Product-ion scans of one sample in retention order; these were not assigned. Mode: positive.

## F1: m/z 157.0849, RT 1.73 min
[157.0864,100] [141.0871,57] [97.0608,45] [86.0607,32] [111.0753,30] [139.9815,30] [139.0804,29] [152.0408,28] [83.0843,28] [129.0881,28] [97.0980,26] [113.1022,24] [132.0229,24] [112.0749,24] [140.0309,24] [143.9658,24] [135.0624,23] [99.0398,21] [134.9746,21] [121.9436,19] [121.0582,17] [110.1010,16]

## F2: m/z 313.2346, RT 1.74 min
[183.0991,100] [155.1082,65] [173.1021,58] [233.0530,52] [277.0858,52] [120.0563,52] [285.0784,52] [177.1087,50] [216.1417,50] [279.2011,50] [143.1107,50] [133.0896,40] [169.0871,40] [222.1187,40] [229.0700,40] [311.2723,38] [105.0352,36] [139.0352,35] [193.1650,35] [237.0152,35] [155.0661,34] [130.0748,33]

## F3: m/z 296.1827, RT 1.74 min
[183.0989,100] [136.0717,52] [114.0938,48] [257.2479,37] [275.2555,30] [153.0623,28] [133.0988,26] [155.1082,25] [153.0943,24] [181.0862,24] [151.0277,24] [184.1015,24] [191.1559,23] [157.0953,23] [237.0397,23] [201.0788,23] [106.0748,22] [251.0924,22] [137.0660,22] [137.1289,21] [229.0851,21] [163.0691,21]

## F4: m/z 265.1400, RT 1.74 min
[265.1421,100] [249.0802,25] [255.0044,24] [134.9769,23] [156.0529,23] [223.0424,23] [247.1293,23] [153.0599,22] [114.0931,21] [97.0256,21] [203.0588,21] [156.0778,20] [246.1521,20] [187.0714,20] [248.9516,20] [137.0591,20] [181.1076,20] [255.0647,20] [171.0809,19] [191.1064,19] [241.0479,19] [248.0334,19]

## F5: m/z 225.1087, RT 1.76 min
[225.1087,100] [209.1495,32] [114.0897,27] [137.1019,24] [159.9740,23] [133.1020,22] [118.0477,22] [144.9599,22] [207.1409,21] [123.0821,21] [149.1304,20] [183.1279,20] [111.0795,19] [115.0707,18] [149.0944,18] [120.0803,18] [121.0845,18] [150.1105,18] [209.1173,18] [87.0447,17] [97.9648,17] [123.1188,17]

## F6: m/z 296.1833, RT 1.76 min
[183.0982,100] [239.2379,30] [165.0937,29] [136.0722,24] [184.1043,23] [97.0608,20] [222.0951,20] [140.9995,17] [114.0915,17] [135.0809,16] [254.0054,16] [218.0752,15] [185.1242,15] [234.0618,15] [144.1083,15] [172.0575,15] [274.0497,15] [257.2439,14] [181.0890,14] [183.0580,14] [93.0660,14] [235.0910,14]

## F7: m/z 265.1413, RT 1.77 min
[265.1405,100] [187.0796,34] [197.0212,34] [139.0423,33] [190.0608,32] [153.0522,31] [257.0212,30] [152.0605,29] [180.0925,29] [233.0743,28] [160.9915,27] [187.0062,27] [178.0519,27] [187.0579,27] [243.9208,26] [175.0984,25] [105.0698,25] [139.0727,25] [192.0448,25] [242.0088,25] [85.1007,24] [99.0415,24]

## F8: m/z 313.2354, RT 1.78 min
[262.2072,100] [183.1046,95] [201.1511,93] [139.1126,90] [235.1183,87] [293.2220,84] [295.1179,83] [141.0869,82] [165.0910,82] [243.0336,77] [269.0242,74] [155.1057,72] [227.0375,69] [247.0450,69] [221.1184,68] [239.1103,68] [166.0785,67] [234.1439,66] [237.2265,66] [253.1253,66] [256.0436,66] [296.1878,66]

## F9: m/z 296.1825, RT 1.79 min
[183.0990,100] [257.2448,36] [184.1036,16] [279.2065,15] [220.0613,13] [209.0718,13] [268.0859,12] [95.0830,12] [198.0782,12] [114.0936,11] [200.1007,11] [136.0775,11] [272.9120,11] [251.1050,11] [259.2090,11] [274.0496,10] [197.0331,10] [261.1523,10] [211.0715,10] [266.0910,10] [149.0576,9] [165.0834,9]

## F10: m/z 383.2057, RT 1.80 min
[183.0968,100] [225.1064,95] [184.1049,63] [223.0981,53] [221.0833,51] [232.1161,43] [268.1673,35] [175.0668,34] [335.2309,34] [211.0902,31] [225.0708,30] [226.1128,30] [167.0972,28] [217.0400,28] [227.0899,28] [182.0877,27] [324.0740,27] [182.0533,26] [298.9967,26] [355.2051,26] [381.2188,25] [183.9736,25]

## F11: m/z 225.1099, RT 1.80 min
[225.1078,100] [207.1332,31] [174.0267,29] [127.1147,24] [167.1101,23] [195.0901,23] [203.0248,21] [178.1341,21] [180.1111,21] [191.1477,20] [99.0383,19] [114.0926,19] [165.0946,18] [123.1121,18] [183.1043,18] [195.0401,18] [202.0487,17] [153.0574,16] [179.1013,16] [101.0256,16] [121.0648,15] [121.1086,15]

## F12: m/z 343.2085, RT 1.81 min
[183.0978,100] [300.1769,11] [184.1053,10] [327.2167,10] [182.1150,9] [213.0489,9] [163.0660,9] [216.0862,9] [231.0270,9] [183.1440,9] [204.0601,9] [159.1001,8] [303.0427,8] [273.0303,8] [165.0885,8] [261.0688,8] [167.0715,7] [212.0923,7] [185.0998,7] [200.0614,7] [195.0707,7] [341.2632,7]

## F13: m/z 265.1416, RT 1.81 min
[265.1411,100] [180.0940,38] [225.0810,37] [213.1286,32] [223.0827,32] [192.0723,30] [200.0867,29] [206.0643,29] [262.0205,29] [177.0558,28] [151.0985,27] [160.1248,27] [209.1091,27] [221.0208,27] [138.9907,27] [143.1070,27] [193.0904,27] [205.0809,27] [211.1380,27] [207.1016,26] [247.2169,26] [197.9859,25]

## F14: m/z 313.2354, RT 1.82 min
[313.2350,100] [114.0917,72] [255.2044,59] [140.1250,56] [207.1044,48] [269.0079,46] [247.1075,44] [119.0520,44] [255.1155,42] [199.0958,41] [261.1748,40] [149.0260,39] [226.1517,39] [289.0632,39] [290.0036,38] [294.1180,37] [169.0302,37] [239.1011,37] [295.1384,37] [178.1739,36] [206.0672,35] [267.0616,35]

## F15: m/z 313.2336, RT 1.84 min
[313.2336,100] [149.0614,43] [161.0974,35] [174.1211,33] [147.1173,32] [259.1194,32] [149.0285,31] [156.0852,31] [183.0988,31] [153.0574,30] [217.0722,30] [125.0943,29] [224.0994,29] [295.1384,29] [127.1461,27] [129.0926,27] [149.0964,27] [279.0616,26] [145.0436,26] [179.0640,26] [309.2552,26] [197.1197,25]

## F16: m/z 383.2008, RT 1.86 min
[225.1075,100] [223.0947,56] [183.1005,53] [211.0901,43] [221.0769,31] [172.0961,30] [213.0718,30] [280.1085,30] [156.1397,28] [199.0725,28] [226.1183,28] [281.0942,27] [187.1120,26] [99.0411,25] [342.0535,25] [125.0942,24] [206.0612,24] [378.9042,24] [174.0947,24] [238.0873,24] [252.0797,24] [157.0926,22]

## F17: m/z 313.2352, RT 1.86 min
[313.2319,100] [199.0903,29] [129.0541,27] [183.0954,25] [304.3623,23] [153.0720,23] [127.1146,22] [165.0679,22] [311.2649,22] [126.0677,22] [209.0686,22] [300.0354,22] [114.0884,21] [205.1575,21] [250.1227,21] [189.1271,21] [113.0577,20] [268.0693,20] [112.0831,19] [273.1499,19] [279.1577,19] [293.0923,19]

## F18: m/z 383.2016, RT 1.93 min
[183.0972,100] [223.0959,68] [221.0723,32] [225.1096,31] [207.0128,30] [206.9613,24] [245.1455,21] [254.1509,21] [221.1567,19] [274.9222,19] [223.0545,18] [184.1089,18] [192.0502,18] [332.2018,18] [217.0398,17] [323.8698,17] [235.1029,17] [179.0320,16] [185.0402,16] [226.1163,16] [125.0609,16] [153.0868,16]

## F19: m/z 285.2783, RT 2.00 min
[133.1033,100] [201.0833,67] [222.0653,65] [243.1605,53] [251.1237,52] [159.0473,48] [178.1128,48] [254.0781,48] [97.1058,45] [171.1016,45] [261.0462,45] [205.9929,43] [198.0613,42] [249.2213,42] [257.0783,42] [198.9717,42] [199.0810,42] [249.1178,42] [210.1107,40] [199.1708,39] [245.1206,39] [141.1127,38]

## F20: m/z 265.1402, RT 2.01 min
[265.1366,100] [248.0739,28] [249.1491,26] [174.0712,24] [169.0973,24] [238.0722,23] [111.1171,23] [205.1235,23] [193.0792,22] [150.1322,21] [249.1161,21] [165.0833,21] [183.0955,21] [257.0752,21] [145.0986,20] [180.0949,20] [251.7984,20] [257.0273,20] [221.0266,19] [245.0594,19] [136.9722,19] [194.9900,19]

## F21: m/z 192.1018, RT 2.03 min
[192.0986,100] [149.9398,27] [163.1526,24] [169.9757,24] [189.0915,23] [168.0492,22] [109.0395,20] [162.0802,19] [133.0114,19] [143.1034,19] [107.9595,18] [105.0737,18] [149.9641,17] [143.9752,17] [174.0894,17] [157.1200,16] [163.0942,16] [173.0784,16] [135.0437,16] [153.0474,16] [154.0550,16] [173.1254,16]

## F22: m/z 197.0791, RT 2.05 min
[197.0811,100] [95.0839,34] [123.0453,33] [176.0438,33] [94.0331,31] [151.0299,30] [116.9742,30] [84.9593,29] [179.1140,29] [125.0497,28] [146.9508,27] [155.9509,25] [175.0245,25] [169.0507,24] [125.0697,23] [175.9832,21] [195.0954,21] [181.0806,20] [174.0369,20] [179.0611,20] [99.1123,19] [137.0591,19]

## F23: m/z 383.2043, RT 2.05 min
[183.0983,100] [225.1072,98] [223.0975,75] [181.0806,60] [182.0875,57] [199.0993,49] [171.0833,44] [253.0711,44] [245.0830,43] [305.1605,43] [129.0540,42] [224.1033,41] [223.1359,40] [221.0782,40] [141.0937,39] [209.1089,39] [271.0952,37] [145.0458,36] [243.0952,36] [232.0855,34] [317.0720,34] [229.0035,32]

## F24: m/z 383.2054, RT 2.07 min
[183.0937,100] [223.0900,73] [225.1070,72] [197.0775,33] [183.0093,30] [263.1187,24] [224.0966,24] [183.1599,23] [281.0941,21] [294.1381,21] [331.2166,21] [255.1151,21] [345.0123,20] [165.0499,20] [266.1814,20] [140.0848,19] [144.1064,19] [243.0425,19] [359.1723,19] [195.0938,18] [220.1082,18] [226.1169,18]

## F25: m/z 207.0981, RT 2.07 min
[143.0915,100] [149.0974,97] [140.0448,96] [171.1003,89] [188.0922,82] [176.0872,80] [189.1079,78] [160.1070,77] [95.0828,72] [177.0529,70] [189.0614,70] [187.0657,64] [149.1253,61] [172.9397,61] [133.0963,59] [190.0714,59] [153.0916,58] [170.0784,55] [168.0776,54] [204.0996,54] [131.0492,53] [151.0397,53]

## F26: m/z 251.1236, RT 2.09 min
[251.1242,100] [228.0510,34] [191.1063,32] [125.0999,31] [175.8567,30] [207.1386,30] [107.0887,29] [175.1091,29] [176.0730,29] [180.0922,28] [135.1247,28] [157.0354,28] [123.0789,27] [193.0874,26] [209.0889,26] [217.0808,26] [157.1201,25] [167.1099,24] [143.1059,24] [191.0211,24] [233.0285,24] [165.0143,23]

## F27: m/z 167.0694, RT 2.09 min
[149.0963,100] [126.9474,96] [149.0186,96] [99.0431,69] [121.0691,69] [133.1055,67] [152.0391,67] [151.1057,63] [84.9612,62] [150.0299,60] [150.1030,58] [143.9947,57] [110.0592,56] [138.0569,55] [139.9790,55] [143.0416,55] [121.0975,53] [149.9652,52] [108.9420,51] [141.0537,49] [109.0645,46] [125.0542,45]

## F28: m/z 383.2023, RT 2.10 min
[183.0977,100] [223.0950,82] [225.1106,82] [213.1241,27] [236.1038,24] [226.1103,21] [249.1836,21] [222.0944,21] [225.1540,21] [181.0870,20] [181.1557,20] [155.0808,19] [209.0842,19] [135.0808,18] [192.0694,18] [228.0209,18] [217.0691,17] [257.9876,17] [237.0640,17] [367.1475,17] [363.0562,17] [201.0184,16]

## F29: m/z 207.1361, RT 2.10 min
[143.1082,100] [150.0665,77] [138.0426,76] [189.1326,63] [123.0878,62] [95.0887,61] [125.9852,61] [191.1613,57] [151.0667,55] [137.0962,53] [183.9816,52] [186.0367,52] [130.0770,50] [96.0917,50] [197.1083,49] [109.0666,44] [177.0504,43] [167.1048,42] [176.0835,40] [191.0678,38] [186.0747,34] [188.1060,33]

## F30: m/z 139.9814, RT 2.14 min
[139.9809,100] [116.9640,33] [123.0767,28] [97.0803,25] [121.0591,22] [113.0937,20] [97.0633,17] [121.0188,17] [126.0410,15] [113.0683,15] [122.0906,15] [129.0473,14] [97.9937,14] [93.0717,14] [130.0520,13] [120.9750,13] [81.0688,12] [98.9544,12] [111.0375,11] [102.9651,11] [114.8467,11] [127.0452,10]

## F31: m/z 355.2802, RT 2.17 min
[355.2796,100] [183.0971,86] [181.0818,59] [197.0766,40] [197.1274,36] [230.1061,31] [237.0732,31] [221.0709,30] [162.0829,29] [269.0762,28] [193.0847,28] [315.1212,28] [193.1178,27] [195.0511,27] [282.0651,26] [207.1100,25] [225.9662,25] [192.0915,24] [195.1038,24] [200.0443,24] [223.0915,24] [167.0560,23]

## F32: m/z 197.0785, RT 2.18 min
[197.0747,100] [181.0840,68] [137.0566,53] [179.1079,48] [180.0810,45] [135.0808,43] [130.9992,42] [176.0519,39] [125.0186,36] [139.0398,35] [106.9961,34] [178.0808,34] [139.0703,34] [151.0334,33] [189.0561,33] [97.0666,32] [179.0719,32] [105.9581,32] [157.9960,31] [172.9895,31] [167.0303,30] [108.0888,30]

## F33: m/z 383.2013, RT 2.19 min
[223.0903,100] [183.1097,64] [225.1101,58] [183.0994,45] [227.1212,36] [193.1206,32] [304.1128,31] [193.0764,31] [181.0808,30] [222.0847,30] [237.0885,28] [169.0637,28] [205.1633,27] [227.0913,27] [345.1086,26] [365.1921,26] [112.0811,26] [182.0022,26] [184.0999,26] [195.0566,26] [218.9978,25] [211.0851,25]

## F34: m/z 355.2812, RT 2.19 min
[183.1013,100] [355.2805,78] [99.0451,28] [197.0765,24] [208.0466,22] [193.0819,21] [209.1205,20] [182.0854,18] [213.1038,18] [184.0814,18] [312.0653,18] [227.0313,17] [222.1215,17] [207.1014,17] [216.0539,17] [335.0814,17] [173.0575,16] [241.0971,16] [169.0172,16] [178.0862,16] [184.1191,16] [197.1153,16]

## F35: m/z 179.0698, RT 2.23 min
[179.0703,100] [155.9858,67] [133.0069,63] [91.0497,54] [163.0715,53] [173.9820,51] [148.0495,49] [143.1033,45] [137.9845,40] [135.0787,38] [95.9709,33] [157.9910,22]

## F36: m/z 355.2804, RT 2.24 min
[183.0989,100] [181.0831,45] [355.2803,35] [191.0623,35] [223.0885,35] [291.0708,34] [124.0735,33] [279.0747,33] [284.8432,32] [293.1027,32] [241.1403,32] [250.1071,32] [209.1924,31] [293.1639,29] [295.2030,29] [195.0677,28] [215.0615,28] [198.0501,27] [197.0770,27] [229.1090,26] [315.1282,26] [336.0829,26]

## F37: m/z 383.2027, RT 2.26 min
[223.0928,100] [183.1024,68] [225.1091,38] [224.0951,23] [221.0758,22] [181.0804,21] [341.7339,21] [178.0120,19] [88.0454,19] [149.0551,18] [211.0891,17] [169.0482,17] [269.1284,16] [323.1297,16] [244.1101,14] [242.0334,14] [247.0480,14] [323.0689,14] [225.0736,14] [197.0609,13] [208.0496,13] [210.0732,13]

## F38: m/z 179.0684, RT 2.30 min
[179.0704,100] [147.0449,38] [107.0455,38] [160.0745,36] [168.0725,36] [121.0656,35] [145.9477,35] [153.0180,35] [105.0718,34] [171.0627,34] [144.0517,34] [117.0324,33] [128.0601,33] [134.9838,31] [141.0231,31] [139.0797,30] [158.9496,28] [133.0253,27] [163.0538,26] [134.0546,25] [161.0569,25] [109.0604,24]

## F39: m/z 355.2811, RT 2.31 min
[355.2811,100] [183.1011,41] [223.0886,32] [233.0469,29] [181.0888,29] [224.0934,28] [245.0584,27] [286.0593,26] [185.0997,26] [222.0772,26] [186.0531,25] [194.0861,25] [269.1187,25] [292.1709,25] [197.1173,24] [243.0614,24] [184.0653,23] [187.0605,23] [339.1845,23] [109.0666,23] [156.0728,23] [199.0951,23]

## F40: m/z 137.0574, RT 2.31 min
[109.0646,100] [126.0366,56] [93.0660,55] [96.9589,51] [121.0232,45] [105.0331,41] [107.0866,38] [119.0043,38] [101.9509,31] [118.9414,29] [106.1362,27]

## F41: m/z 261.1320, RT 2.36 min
[261.1308,100] [251.0921,20] [161.0972,19] [183.1034,18] [177.0186,17] [195.1148,17] [97.0333,16] [95.0848,16] [177.1323,16] [243.1317,16] [215.1022,16] [174.9930,15] [191.1144,15] [241.1432,15] [178.0570,15] [225.1441,15] [141.0938,14] [109.0645,14] [151.1032,14] [221.1033,14] [166.0963,14] [245.0644,14]

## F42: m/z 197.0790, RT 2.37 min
[197.0813,100] [140.0425,41] [181.0848,35] [95.0494,28] [153.0911,28] [109.0625,25] [124.0470,23] [151.0401,23] [180.0646,21] [94.0699,21] [173.0839,21] [152.0801,21] [163.0285,21] [163.0716,21] [133.0896,20] [135.1295,20] [137.0297,20] [110.0989,19] [137.0637,18] [169.1259,18] [179.0713,18] [98.9997,18]

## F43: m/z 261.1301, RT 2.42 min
[261.1299,100] [125.0965,11] [97.0686,10] [234.9994,9] [131.0516,9] [118.0498,9] [132.0777,9] [123.0878,8] [204.0714,8] [179.0028,8] [153.0896,8] [141.0939,7] [242.1712,7] [216.1504,7] [226.1576,7] [200.1232,7] [161.0090,7] [181.0541,7] [188.0652,7] [207.1072,7] [219.1273,7] [139.0726,6]

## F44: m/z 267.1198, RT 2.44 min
[267.1215,100] [249.1134,41] [231.1371,36] [209.1188,33] [135.0809,27] [247.1105,21] [164.1116,20] [123.0812,19] [181.0809,19] [225.0319,19] [117.0668,19] [129.9773,18] [265.1028,18] [101.0596,17] [179.0986,17] [205.1207,17] [219.0168,17] [145.0604,17] [192.0723,17] [243.0366,17] [144.0636,17] [181.0541,16]

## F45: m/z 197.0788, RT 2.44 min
[197.0807,100] [95.0480,65] [181.0514,58] [155.0682,57] [99.0420,50] [140.0478,50] [179.0680,48] [176.0599,44] [181.0846,43] [123.0431,40] [151.0432,38] [125.0595,33] [124.0558,33] [132.0938,32] [133.1033,32] [139.0341,32] [125.0876,31] [111.0773,29] [169.1517,28] [173.0812,28] [163.1147,27] [183.0579,27]

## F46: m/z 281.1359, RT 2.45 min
[281.1357,100] [93.0698,37] [255.0297,36] [237.1437,34] [95.0480,34] [149.0209,34] [177.0584,34] [195.0956,33] [207.0991,33] [272.0850,32] [150.0739,32] [107.0455,31] [185.1241,31] [125.0943,30] [265.1367,30] [83.0869,29] [200.0697,29] [181.0247,28] [192.0613,28] [244.1350,28] [139.0351,28] [202.0487,28]

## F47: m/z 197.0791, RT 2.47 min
[197.0812,100] [179.0697,43] [181.0869,35] [151.0407,34] [150.0666,31] [179.1089,30] [108.0372,29] [163.0732,29] [125.0614,28] [138.0516,26] [165.0630,24] [184.0357,23] [152.0629,22] [180.1095,22] [95.0451,22] [151.1157,22] [188.0625,21] [161.0671,21] [140.0478,21] [167.0334,20] [174.9722,20] [109.0622,19]

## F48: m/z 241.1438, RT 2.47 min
[205.1254,100] [187.1122,96] [99.0453,95] [209.0431,85] [153.0894,80] [225.1534,80] [93.0698,79] [119.0889,78] [147.0788,77] [172.0705,77] [207.1387,74] [180.0417,70] [194.0613,68] [195.0651,68] [126.9422,67] [155.0704,67] [99.0788,65] [193.1445,65] [133.0300,64] [123.0777,63] [218.0634,63] [150.0934,62]

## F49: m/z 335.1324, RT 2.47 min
[103.0367,100] [127.0373,70] [137.0621,59] [145.0524,57] [333.1993,52] [187.0612,47] [167.0699,46] [195.1161,45] [145.0903,43] [233.1532,42] [183.1037,41] [161.1201,38] [147.1004,37] [187.0986,37] [232.1041,36] [314.1881,36] [151.1010,35] [271.0677,35] [282.0821,35] [160.0469,35] [105.0739,34] [111.0795,34]

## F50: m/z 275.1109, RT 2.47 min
[275.1072,100] [127.0755,39] [257.2428,29] [199.1036,28] [217.1045,26] [139.0493,25] [195.1040,25] [259.1781,24] [160.0602,23] [254.0276,22] [175.0826,22] [198.0699,22] [218.1251,22] [182.1526,21] [221.0711,21] [133.0759,21] [163.0767,21] [233.0713,20] [141.0515,20] [221.1450,20] [99.0808,20] [259.9939,20]

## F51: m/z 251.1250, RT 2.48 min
[251.1254,100] [111.0856,14] [189.1845,14] [172.0886,13] [107.0866,13] [123.0440,13] [234.0402,13] [206.1640,13] [186.0638,12] [207.0578,12] [216.1094,12] [197.0776,12] [234.1226,12] [246.1176,12] [165.1318,11] [217.0498,11] [133.0849,11] [172.9817,11] [184.0732,11] [124.0491,11] [175.1114,11] [99.0411,11]

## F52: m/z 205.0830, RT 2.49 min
[205.0807,100] [170.0901,39] [187.0954,36] [151.0788,34] [141.0925,33] [169.0845,31] [123.0766,31] [195.0788,30] [159.0899,26] [188.1046,26] [176.0703,26] [145.0555,25] [162.0449,24] [121.0647,23] [147.0424,22] [183.1465,21] [150.0348,21] [146.0773,19] [186.1479,19] [105.0738,19] [203.0558,19] [145.0291,19]

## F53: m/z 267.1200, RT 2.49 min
[267.1200,100] [249.1504,30] [209.1146,21] [249.1152,20] [250.1574,19] [231.1390,16] [219.0713,16] [149.0647,16] [194.0777,15] [235.0632,15] [163.1103,14] [187.0876,14] [143.1058,14] [201.0409,14] [225.0377,13] [176.0149,13] [192.0391,13] [158.0784,13] [251.1283,13] [160.0543,12] [133.0872,12] [206.0898,12]

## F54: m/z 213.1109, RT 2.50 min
[195.0963,100] [153.0887,89] [135.0818,86] [213.1126,84] [107.0845,59] [149.0963,54] [174.0895,51] [177.0530,47] [177.0931,47] [154.1069,46] [194.0860,46] [169.0889,46] [197.1184,44] [173.0680,43] [141.0914,41] [109.0637,40] [189.9811,39] [123.0460,38] [159.1125,37] [167.0677,37] [194.1194,36] [125.1053,35]

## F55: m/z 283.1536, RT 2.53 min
[283.1506,100] [265.1414,18] [89.0602,17] [177.1193,13] [189.0863,13] [225.1112,12] [202.1137,12] [111.0795,12] [163.0652,11] [170.1124,11] [97.0628,11] [247.1400,11] [86.0920,10] [132.0824,10] [159.1076,10] [247.1219,10] [127.0766,10] [237.7994,10] [133.0826,10] [101.0556,10] [128.0039,10] [262.0784,10]

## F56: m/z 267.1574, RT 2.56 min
[267.1562,100] [249.1124,90] [190.1243,32] [143.0844,32] [250.1078,30] [131.0879,28] [204.0741,27] [139.1147,21] [200.1202,21] [95.0480,21] [99.0414,21] [145.0028,21] [179.0638,21] [176.0861,20] [96.0916,20] [93.0736,19] [129.0676,19] [167.0713,19] [209.1188,19] [185.0807,19] [250.0504,19] [125.0589,18]

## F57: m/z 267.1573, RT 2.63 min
[249.1121,100] [267.1572,96] [249.1525,27] [159.0788,25] [251.1239,23] [93.0736,21] [109.0625,20] [250.1222,20] [121.0984,20] [125.0582,19] [173.0946,18] [231.1461,18] [205.0866,17] [217.1307,17] [187.0738,17] [204.0841,17] [232.0616,16] [246.0678,16] [124.0802,16] [135.0790,16] [167.1111,14] [184.0572,14]

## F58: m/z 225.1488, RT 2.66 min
[225.1513,100] [207.1389,96] [189.1265,68] [178.0623,64] [123.0863,61] [85.0305,59] [143.0677,58] [191.1487,57] [123.1179,52] [207.0652,48] [121.1020,46] [109.0972,46] [175.0378,43] [152.0457,41] [167.0711,41] [143.0901,41] [183.0641,41] [147.0425,38] [209.0769,38] [165.0966,33] [159.0750,31] [181.1211,31]

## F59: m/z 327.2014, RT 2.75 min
[327.1983,100] [175.0422,90] [325.1569,88] [89.0586,80] [109.0650,73] [133.0857,65] [221.1281,53] [309.1989,51] [107.0481,45] [123.0458,44] [149.0987,39] [291.1920,36] [325.1945,35] [185.0482,34] [107.0722,32] [303.2824,31] [90.0610,31] [285.3130,31] [119.0887,30] [165.1087,30] [141.0903,29] [290.1847,29]

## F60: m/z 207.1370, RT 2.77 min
[207.1361,100] [149.0952,40] [123.0806,34] [161.1288,26] [189.1295,26] [125.0928,24] [121.1025,24] [147.1157,24] [123.1162,20] [167.0865,20] [165.0523,18] [191.1299,18] [95.0841,17] [116.0813,17] [153.0903,17] [163.0788,17] [111.0792,16] [145.0648,16] [81.0687,16] [118.9910,15] [143.0699,15] [119.0866,15]

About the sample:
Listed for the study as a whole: Homo sapiens, environmental samples
Mass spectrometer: maXis
Preparation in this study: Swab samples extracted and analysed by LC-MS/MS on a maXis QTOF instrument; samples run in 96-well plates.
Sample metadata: material: house floor surface
Data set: Amazon skin and environmental samples
Keywords: Amazon, skin, environment
